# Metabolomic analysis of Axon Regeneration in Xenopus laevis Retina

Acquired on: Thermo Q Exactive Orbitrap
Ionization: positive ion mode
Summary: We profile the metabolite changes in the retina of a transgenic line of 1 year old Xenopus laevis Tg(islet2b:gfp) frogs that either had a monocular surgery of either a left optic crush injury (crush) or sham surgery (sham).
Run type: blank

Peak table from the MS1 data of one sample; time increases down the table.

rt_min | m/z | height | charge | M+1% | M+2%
7.54 | 103.123 | 3.6e5 | - | - | -
7.54 | 129.139 | 5.7e4 | - | - | -
7.54 | 265.144 | 2.1e4 | - | - | -
7.56 | 117.139 | 4.2e5 | - | - | -
7.56 | 83.061 | 1.3e5 | - | - | -
7.56 | 90.092 | 7.2e4 | - | - | -
7.56 | 89.108 | 5.1e4 | - | - | -
7.56 | 88.113 | 4.9e4 | - | - | -
7.56 | 81.045 | 4.0e4 | - | - | -
7.56 | 97.076 | 3.5e4 | - | - | -
7.56 | 100.112 | 3.4e4 | - | - | -
7.56 | 104.107 | 2.3e4 | - | - | -
7.56 | 88.076 | 2.2e4 | - | - | -
7.56 | 103.131 | 2.1e4 | - | - | -
7.58 | 331.209 | 5.1e5 | 1 | 16 | -
7.58 | 113.108 | 3.9e5 | - | - | -
7.58 | 313.198 | 3.2e5 | 1 | 16 | -
7.58 | 181.028 | 3.1e5 | - | - | -
7.58 | 117.139 | 2.5e5 | - | - | -
7.58 | 251.185 | 1.9e5 | 1 | 12 | -
7.58 | 315.177 | 1.2e5 | 1 | 17 | -
7.58 | 127.123 | 1.1e5 | 1 | 8 | -
7.58 | 268.211 | 1.0e5 | 1 | 14 | -
7.58 | 326.253 | 9.4e4 | 1 | 15 | 11
7.58 | 319.163 | 8.3e4 | 1 | 11 | 33
7.58 | 305.148 | 5.8e4 | 1 | 14 | -
7.58 | 371.240 | 5.4e4 | 1 | 18 | -
7.58 | 341.266 | 5.3e4 | 1 | 18 | -
7.58 | 217.104 | 5.2e4 | - | - | -
7.58 | 327.250 | 4.9e4 | 1 | 20 | -
7.58 | 289.141 | 4.9e4 | - | - | -
7.58 | 155.154 | 4.3e4 | - | - | -
7.58 | 355.281 | 3.5e4 | 1 | 18 | -
7.58 | 259.151 | 3.1e4 | - | - | -
7.58 | 309.227 | 3.1e4 | - | - | -
7.58 | 322.295 | 3.0e4 | - | - | -
7.58 | 246.065 | 3.0e4 | - | - | -
7.58 | 199.039 | 2.9e4 | - | - | -
7.58 | 261.131 | 2.9e4 | - | - | -
7.58 | 146.165 | 2.8e4 | - | - | -
7.58 | 366.285 | 2.4e4 | 1 | 17 | -
7.58 | 301.162 | 2.3e4 | - | - | -
7.58 | 373.219 | 2.3e4 | - | - | -
7.58 | 204.220 | 2.3e4 | - | - | -
7.58 | 350.326 | 2.2e4 | - | - | -
7.58 | 347.183 | 2.2e4 | - | - | -
7.58 | 245.136 | 2.2e4 | - | - | -
7.58 | 173.078 | 2.1e4 | - | - | -
7.59 | 103.123 | 3.0e5 | - | - | -
7.59 | 241.049 | 2.8e5 | 1 | 9 | -
7.59 | 208.039 | 2.5e5 | 1 | 8 | -
7.59 | 227.034 | 2.2e5 | 1 | 6 | -
7.59 | 222.055 | 2.1e5 | 1 | 9 | -
7.59 | 310.986 | 1.4e5 | 1 | 9 | -
7.59 | 325.002 | 7.9e4 | 1 | 10 | -
7.59 | 296.970 | 6.5e4 | 1 | 9 | -
7.59 | 213.018 | 2.6e4 | - | - | -
7.59 | 185.023 | 2.6e4 | - | - | -
7.65 | 74.097 | 6.7e5 | - | - | -
7.65 | 315.177 | 4.2e4 | - | - | -
7.65 | 332.212 | 2.6e4 | - | - | -
7.69 | 105.043 | 2.7e5 | 1 | 5 | -
7.69 | 103.123 | 2.3e5 | 1 | 5 | -
7.69 | 117.139 | 2.1e5 | 1 | 6 | -
7.69 | 102.128 | 2.1e5 | 1 | 6 | 6
7.69 | 83.061 | 7.6e4 | - | - | -
7.69 | 72.081 | 5.6e4 | - | - | -
7.69 | 119.118 | 5.2e4 | - | - | -
7.69 | 133.134 | 5.2e4 | - | - | -
7.69 | 90.092 | 3.5e4 | - | - | -
7.69 | 88.113 | 3.3e4 | - | - | -
7.69 | 89.108 | 2.7e4 | - | - | -
7.69 | 81.045 | 2.2e4 | - | - | -
7.69 | 97.076 | 2.1e4 | - | - | -
7.72 | 167.013 | 8.3e4 | 1 | 7 | -
7.72 | 205.143 | 2.4e4 | 1 | 13 | -
7.72 | 327.250 | 2.1e4 | - | - | -
7.73 | 273.167 | 4.2e5 | 1 | 13 | -
7.73 | 222.170 | 2.0e5 | 1 | 10 | -
7.73 | 113.108 | 1.9e5 | - | - | -
7.73 | 241.049 | 1.8e5 | - | - | -
7.73 | 284.331 | 1.6e5 | 1 | 22 | -
7.73 | 181.028 | 1.2e5 | - | - | -
7.73 | 227.034 | 1.2e5 | - | - | -
7.73 | 208.039 | 1.1e5 | - | - | -
7.73 | 222.055 | 1.0e5 | - | - | -
7.73 | 310.986 | 8.7e4 | - | - | -
7.73 | 215.125 | 8.6e4 | 1 | 10 | -
7.73 | 250.201 | 7.0e4 | 1 | 13 | -
7.73 | 255.156 | 5.9e4 | 1 | 15 | -
7.73 | 325.002 | 5.8e4 | - | - | -
7.73 | 127.123 | 5.1e4 | - | - | -
7.73 | 182.190 | 5.0e4 | - | - | -
7.73 | 251.185 | 4.8e4 | - | - | -
7.73 | 319.163 | 4.4e4 | 1 | 14 | 38
7.73 | 129.139 | 4.2e4 | 1 | 9 | -
7.73 | 296.970 | 4.2e4 | - | - | -
7.73 | 72.081 | 4.1e4 | - | - | -
7.73 | 305.148 | 3.7e4 | - | - | -
7.73 | 111.092 | 3.7e4 | - | - | -
7.73 | 229.141 | 3.7e4 | - | - | -
7.73 | 168.149 | 3.3e4 | - | - | -
7.73 | 227.125 | 3.2e4 | - | - | -
7.73 | 256.300 | 3.2e4 | - | - | -
7.73 | 257.136 | 2.9e4 | - | - | -
7.73 | 217.104 | 2.8e4 | - | - | -
7.73 | 263.089 | 2.8e4 | 1 | 17 | -
7.73 | 224.185 | 2.7e4 | - | - | -
7.73 | 200.023 | 2.6e4 | - | - | -
7.73 | 353.145 | 2.4e4 | 1 | 21 | -
7.73 | 341.266 | 2.4e4 | 1 | 26 | -
7.82 | 102.128 | 1.1e5 | 1 | 8 | -
7.82 | 103.123 | 1.1e5 | - | - | -
7.82 | 117.139 | 1.1e5 | - | - | -
7.82 | 83.061 | 6.3e4 | - | - | -
7.82 | 75.100 | 5.7e4 | - | - | -
7.82 | 72.081 | 3.2e4 | - | - | -
7.82 | 90.092 | 3.1e4 | - | - | -
7.82 | 133.134 | 2.8e4 | - | - | -
7.84 | 146.980 | 1.1e5 | - | - | -
7.84 | 265.144 | 2.1e4 | - | - | -
7.87 | 215.125 | 7.1e4 | - | - | -
7.87 | 127.123 | 4.3e4 | - | - | -
7.87 | 257.136 | 2.1e4 | - | - | -
7.89 | 255.156 | 6.0e4 | - | - | -
7.89 | 305.148 | 3.1e4 | - | - | -
7.89 | 227.125 | 2.9e4 | - | - | -
7.89 | 119.118 | 2.4e4 | - | - | -
7.89 | 341.266 | 2.4e4 | - | - | -
7.94 | 74.097 | 7.4e5 | 1 | 5 | -
7.94 | 103.123 | 4.1e4 | - | - | -
7.96 | 74.097 | 4.8e5 | 1 | 8 | -
7.96 | 129.139 | 4.5e4 | - | - | -
7.99 | 74.097 | 2.0e5 | - | - | -
8.01 | 74.097 | 8.5e5 | - | - | -
8.01 | 273.167 | 7.4e5 | 1 | 13 | 1
8.01 | 313.198 | 3.1e5 | 1 | 16 | -
8.01 | 222.170 | 2.6e5 | - | - | -
8.01 | 113.108 | 2.3e5 | 1 | 8 | -
8.01 | 284.331 | 1.9e5 | 1 | 22 | 2
8.01 | 215.125 | 1.7e5 | 1 | 7 | -
8.01 | 331.209 | 1.5e5 | 1 | 19 | -
8.01 | 117.139 | 1.2e5 | 1 | 6 | -
8.01 | 255.156 | 1.2e5 | 1 | 16 | -
8.01 | 250.201 | 1.1e5 | 1 | 15 | -
8.01 | 127.123 | 8.5e4 | 1 | 7 | -
8.01 | 319.163 | 6.3e4 | 1 | 12 | 37
8.01 | 229.141 | 6.1e4 | 1 | 11 | -
8.01 | 217.104 | 5.7e4 | 1 | 7 | -
8.01 | 271.151 | 5.5e4 | - | - | -
8.01 | 305.148 | 5.2e4 | 1 | 11 | 36
8.01 | 103.123 | 4.9e4 | - | - | -
8.01 | 227.125 | 4.7e4 | 1 | 13 | -
8.01 | 341.266 | 4.6e4 | - | - | -
8.01 | 111.092 | 4.5e4 | - | - | -
8.01 | 257.136 | 4.4e4 | 1 | 12 | -
8.01 | 256.300 | 4.4e4 | - | - | -
8.01 | 263.089 | 4.4e4 | 1 | 18 | -
8.01 | 119.118 | 4.4e4 | - | - | -
8.01 | 133.134 | 4.3e4 | 1 | 8 | -
8.01 | 125.107 | 4.0e4 | 1 | 9 | -
8.01 | 213.110 | 3.8e4 | 1 | 10 | -
8.01 | 315.177 | 3.7e4 | 1 | 15 | -
8.01 | 278.067 | 3.6e4 | 2 | 39 | -
8.01 | 261.131 | 3.5e4 | - | - | -
8.01 | 327.250 | 3.3e4 | 1 | 17 | -
8.01 | 355.281 | 3.3e4 | - | - | -
8.01 | 224.185 | 3.2e4 | - | - | -
8.01 | 168.149 | 3.2e4 | 1 | 10 | -
8.01 | 353.145 | 2.9e4 | 1 | 25 | -
8.01 | 259.151 | 2.8e4 | - | - | -
8.01 | 205.143 | 2.7e4 | 1 | 11 | -
8.01 | 72.081 | 2.7e4 | - | - | -
8.01 | 289.141 | 2.6e4 | 1 | 15 | -
8.01 | 371.240 | 2.4e4 | 1 | 24 | -
8.01 | 202.191 | 2.3e4 | - | - | -
8.01 | 301.162 | 2.2e4 | 1 | 15 | -
8.01 | 187.094 | 2.2e4 | - | - | -
8.01 | 200.023 | 2.1e4 | - | - | -
8.01 | 278.232 | 2.1e4 | 3 | 66 | -
8.03 | 74.097 | 7.6e5 | - | - | -
8.03 | 105.043 | 2.7e5 | - | - | -
8.03 | 83.061 | 5.4e4 | - | - | -
8.03 | 79.990 | 2.3e4 | - | - | -
8.05 | 113.108 | 1.6e5 | - | - | -
8.08 | 222.170 | 1.3e5 | 1 | 17 | -
8.08 | 163.123 | 2.2e4 | - | - | -
8.09 | 74.097 | 4.2e5 | 1 | 11 | -
8.09 | 208.039 | 2.2e5 | 1 | 7 | -
8.09 | 241.049 | 1.7e5 | - | - | -
8.09 | 227.034 | 1.6e5 | 1 | 7 | -
8.09 | 222.055 | 1.2e5 | 1 | 9 | -
8.09 | 310.986 | 1.2e5 | 1 | 11 | -
8.09 | 181.028 | 1.1e5 | - | - | -
8.09 | 167.013 | 1.0e5 | 1 | 5 | -
8.09 | 296.970 | 7.9e4 | - | - | -
8.09 | 325.001 | 6.4e4 | 1 | 10 | -
8.09 | 146.980 | 5.7e4 | - | - | -
8.09 | 454.959 | 2.4e4 | - | - | -
8.09 | 199.039 | 2.2e4 | - | - | -
8.10 | 105.043 | 1.5e5 | - | - | -
8.12 | 102.128 | 8.9e4 | - | - | -
8.12 | 222.055 | 8.8e4 | 1 | 12 | -
8.12 | 167.013 | 7.9e4 | 1 | 7 | -
8.12 | 103.123 | 6.4e4 | - | - | -
8.12 | 83.061 | 4.2e4 | - | - | -
8.14 | 74.097 | 2.1e5 | - | - | -
8.18 | 208.039 | 8.5e4 | - | - | -
8.18 | 102.128 | 5.9e4 | - | - | -
8.18 | 167.013 | 5.0e4 | - | - | -
8.22 | 105.043 | 1.5e5 | - | - | -
8.25 | 74.097 | 6.7e5 | - | - | -
8.25 | 265.144 | 4.7e4 | 1 | 11 | 39
8.26 | 203.223 | 7.1e5 | 1 | 0 | 1
8.26 | 144.982 | 1.7e5 | 1 | 4 | -
8.26 | 204.226 | 8.3e4 | 1 | 4 | -
8.26 | 129.139 | 2.9e4 | - | - | -
8.27 | 74.097 | 4.8e5 | - | - | -
8.27 | 215.125 | 7.0e4 | - | - | -
8.30 | 102.128 | 6.6e4 | - | - | -
8.30 | 103.123 | 4.2e4 | - | - | -
8.34 | 105.043 | 2.7e5 | 1 | 5 | -
8.34 | 83.061 | 3.7e4 | - | - | -
8.34 | 325.002 | 3.5e4 | 1 | 10 | -
8.34 | 79.990 | 2.4e4 | - | - | -
8.35 | 74.097 | 3.8e5 | - | - | -
8.38 | 222.170 | 1.4e5 | 1 | 11 | -
8.38 | 113.108 | 1.3e5 | - | - | -
8.38 | 215.125 | 8.5e4 | 1 | 10 | -
8.38 | 308.243 | 6.9e4 | 1 | 17 | -
8.38 | 255.156 | 6.4e4 | 1 | 11 | -
8.38 | 130.159 | 5.8e4 | 1 | 9 | -
8.38 | 251.185 | 4.5e4 | 1 | 13 | -
8.38 | 127.123 | 4.2e4 | 1 | 8 | -
8.38 | 305.148 | 3.4e4 | - | - | -
8.38 | 319.163 | 3.4e4 | - | - | -
8.38 | 341.266 | 3.3e4 | 1 | 17 | -
8.38 | 268.211 | 3.2e4 | 1 | 11 | -
8.38 | 125.107 | 2.8e4 | - | - | -
8.38 | 336.274 | 2.6e4 | 1 | 19 | -
8.38 | 296.243 | 2.4e4 | - | - | -
8.38 | 355.281 | 2.4e4 | 1 | 19 | -
8.39 | 284.331 | 9.4e4 | 1 | 22 | 3
8.39 | 279.093 | 7.9e4 | 1 | 21 | -
8.39 | 196.206 | 5.3e4 | 1 | 15 | -
8.39 | 102.128 | 4.5e4 | - | - | -
8.39 | 117.139 | 4.3e4 | - | - | -
8.39 | 315.177 | 3.9e4 | - | - | -
8.39 | 182.190 | 3.6e4 | 1 | 15 | -
8.39 | 263.089 | 3.4e4 | - | - | -
8.39 | 229.141 | 2.8e4 | 1 | 17 | -
8.39 | 257.136 | 2.6e4 | - | - | -
8.39 | 327.250 | 2.2e4 | - | - | -
8.41 | 74.097 | 5.1e5 | 1 | 6 | -
8.41 | 208.039 | 1.3e5 | 1 | 9 | -
8.41 | 241.049 | 1.1e5 | - | - | -
8.41 | 227.034 | 9.7e4 | - | - | -
8.41 | 222.055 | 7.3e4 | 1 | 12 | -
8.41 | 167.013 | 7.2e4 | 1 | 6 | -
8.41 | 310.986 | 6.6e4 | - | - | -
8.41 | 296.970 | 4.7e4 | - | - | -
8.41 | 232.049 | 2.1e4 | 1 | 10 | -
8.44 | 265.144 | 3.0e4 | - | - | -
8.46 | 144.982 | 2.1e5 | - | - | -
8.46 | 208.039 | 1.2e5 | 1 | 7 | -
8.46 | 146.980 | 1.0e5 | - | - | -
8.46 | 227.034 | 9.0e4 | 1 | 6 | -
8.46 | 222.055 | 7.8e4 | 1 | 10 | -
8.46 | 181.028 | 7.5e4 | 1 | 7 | -
8.46 | 310.986 | 7.1e4 | 1 | 9 | -
8.46 | 296.970 | 4.7e4 | - | - | -
8.46 | 325.002 | 3.6e4 | - | - | -
8.47 | 215.125 | 6.6e4 | - | - | -
8.47 | 104.107 | 6.2e4 | - | - | -
8.49 | 74.097 | 5.3e5 | 1 | 9 | -
8.50 | 352.182 | 3.0e4 | - | - | -
8.50 | 167.154 | 2.4e4 | - | - | -
8.51 | 273.167 | 5.2e5 | 1 | 13 | -
8.51 | 313.198 | 2.7e5 | 1 | 16 | -
8.51 | 113.108 | 1.6e5 | 1 | 7 | -
8.51 | 222.170 | 1.5e5 | - | - | -
8.51 | 331.209 | 1.3e5 | 1 | 16 | -
8.51 | 215.125 | 1.0e5 | - | - | -
8.51 | 102.128 | 9.1e4 | - | - | -
8.51 | 250.201 | 7.6e4 | 1 | 15 | -
8.51 | 117.139 | 6.8e4 | 1 | 8 | -
8.51 | 255.156 | 5.9e4 | - | - | -
8.51 | 103.123 | 5.4e4 | - | - | -
8.51 | 271.151 | 3.8e4 | 1 | 15 | 10
8.51 | 111.092 | 3.7e4 | 1 | 7 | -
8.51 | 217.104 | 3.6e4 | - | - | -
8.51 | 353.145 | 3.0e4 | 1 | 28 | -
8.51 | 227.125 | 2.8e4 | - | - | -
8.51 | 261.131 | 2.7e4 | - | - | -
8.51 | 133.134 | 2.6e4 | - | - | -
8.51 | 224.185 | 2.2e4 | - | - | -
8.51 | 278.232 | 2.1e4 | 1 | 20 | -
8.52 | 105.043 | 3.2e5 | 1 | 5 | -
8.52 | 83.061 | 4.5e4 | - | - | -
8.52 | 79.990 | 2.2e4 | - | - | -
8.59 | 74.097 | 2.9e5 | - | - | -
8.59 | 144.982 | 2.0e5 | - | - | -
8.59 | 265.144 | 4.5e4 | - | - | -
8.62 | 74.097 | 7.2e5 | - | - | -
8.62 | 105.043 | 9.7e4 | - | - | -
8.62 | 102.128 | 4.9e4 | - | - | -
8.62 | 104.107 | 2.8e4 | - | - | -
8.64 | 371.240 | 3.9e4 | 1 | 23 | -
8.65 | 313.198 | 3.6e5 | 1 | 16 | 1
8.65 | 331.208 | 2.6e5 | 1 | 17 | 1
8.65 | 315.177 | 8.1e4 | - | - | -
8.65 | 341.266 | 3.9e4 | 1 | 20 | -
8.65 | 305.157 | 2.9e4 | 1 | 12 | -
8.65 | 133.134 | 2.1e4 | - | - | -
8.65 | 155.154 | 2.1e4 | 1 | 9 | -
8.67 | 167.154 | 2.3e4 | - | - | -
8.69 | 273.167 | 8.1e5 | 1 | 12 | 1
8.69 | 208.039 | 2.1e5 | 1 | 7 | -
8.69 | 144.982 | 2.0e5 | - | - | -
8.69 | 113.108 | 1.8e5 | 1 | 7 | -
8.69 | 222.170 | 1.5e5 | 1 | 12 | -
8.69 | 227.034 | 1.4e5 | 1 | 5 | -
8.69 | 215.125 | 1.3e5 | 1 | 8 | -
8.69 | 167.013 | 1.2e5 | - | - | -
8.69 | 241.049 | 1.1e5 | 1 | 9 | -
8.69 | 279.093 | 1.1e5 | 1 | 22 | -
8.69 | 222.055 | 1.1e5 | 1 | 8 | -
8.69 | 181.028 | 9.9e4 | - | - | -
8.69 | 308.243 | 9.7e4 | 1 | 16 | -
8.69 | 146.980 | 9.1e4 | 1 | 5 | -
8.69 | 255.156 | 8.6e4 | 1 | 15 | -
8.69 | 310.986 | 8.3e4 | - | - | -
8.69 | 250.201 | 8.1e4 | 1 | 14 | -
8.69 | 296.970 | 6.8e4 | - | - | -
8.69 | 305.148 | 6.5e4 | - | - | -
8.69 | 196.206 | 6.2e4 | 1 | 14 | -
8.69 | 130.159 | 6.2e4 | 1 | 9 | -
8.69 | 263.088 | 6.1e4 | 1 | 19 | -
8.69 | 251.185 | 5.9e4 | 1 | 12 | -
8.69 | 127.123 | 5.6e4 | - | - | -
8.69 | 319.163 | 5.3e4 | 1 | 15 | 41
8.69 | 265.144 | 5.0e4 | 1 | 14 | 46
8.69 | 217.104 | 4.9e4 | 1 | 9 | -
8.69 | 271.151 | 4.8e4 | 1 | 13 | 15
8.69 | 182.190 | 4.6e4 | 1 | 13 | -
8.69 | 227.125 | 4.5e4 | 1 | 14 | -
8.69 | 117.139 | 4.1e4 | - | - | -
8.69 | 229.141 | 3.9e4 | 1 | 12 | -
8.69 | 352.182 | 3.9e4 | 1 | 25 | -
8.69 | 336.274 | 3.8e4 | 1 | 17 | -
8.69 | 296.243 | 3.7e4 | 1 | 16 | -
8.69 | 257.135 | 3.6e4 | - | - | -
8.69 | 325.001 | 3.5e4 | - | - | -
8.69 | 125.107 | 3.4e4 | - | - | -
8.69 | 261.130 | 3.4e4 | - | - | -
8.69 | 327.250 | 3.1e4 | - | - | -
8.69 | 111.092 | 3.0e4 | - | - | -
8.69 | 213.109 | 2.7e4 | 1 | 7 | -
8.69 | 355.281 | 2.5e4 | 1 | 25 | -
8.69 | 326.253 | 2.5e4 | - | - | -
8.69 | 256.299 | 2.4e4 | 1 | 18 | -
8.69 | 307.143 | 2.4e4 | - | - | -
8.69 | 289.141 | 2.3e4 | - | - | -
8.69 | 232.049 | 2.3e4 | - | - | -
8.69 | 259.151 | 2.3e4 | - | - | -
8.69 | 285.334 | 2.2e4 | - | - | -
8.69 | 277.114 | 2.2e4 | - | - | -
8.69 | 213.018 | 2.1e4 | - | - | -
8.69 | 224.185 | 2.1e4 | - | - | -
8.70 | 102.128 | 8.5e4 | - | - | -
8.70 | 103.123 | 3.7e4 | - | - | -
8.70 | 83.061 | 2.9e4 | - | - | -
8.74 | 74.097 | 1.8e5 | - | - | -
8.74 | 167.013 | 1.0e5 | - | - | -
8.76 | 102.128 | 4.0e4 | - | - | -
8.76 | 79.990 | 2.9e4 | - | - | -
8.79 | 215.125 | 1.3e5 | - | - | -
8.79 | 127.123 | 5.5e4 | 1 | 9 | -
8.79 | 263.088 | 5.2e4 | 1 | 21 | -
8.79 | 341.266 | 4.2e4 | 1 | 19 | -
8.79 | 125.107 | 3.9e4 | - | - | -
8.79 | 327.250 | 3.0e4 | - | - | -
8.79 | 256.299 | 2.3e4 | - | - | -
8.80 | 144.982 | 2.1e5 | 1 | 4 | 48
8.80 | 113.108 | 1.8e5 | 1 | 8 | -
8.80 | 222.170 | 1.8e5 | 1 | 10 | -
8.80 | 279.093 | 1.2e5 | 1 | 18 | -
8.80 | 250.201 | 9.7e4 | 1 | 12 | -
8.80 | 308.243 | 9.1e4 | 1 | 17 | -
8.80 | 167.013 | 8.8e4 | - | - | -
8.80 | 222.055 | 7.3e4 | - | - | -
8.80 | 181.028 | 7.0e4 | 1 | 7 | -
8.80 | 130.159 | 7.0e4 | 1 | 10 | -
8.80 | 305.148 | 6.9e4 | 1 | 12 | 38
8.80 | 319.163 | 5.7e4 | - | - | -
8.80 | 251.185 | 5.6e4 | - | - | -
8.80 | 265.144 | 4.6e4 | - | - | -
8.80 | 182.190 | 4.4e4 | - | - | -
8.80 | 229.141 | 4.1e4 | 1 | 14 | -
8.80 | 257.136 | 3.9e4 | 1 | 13 | -
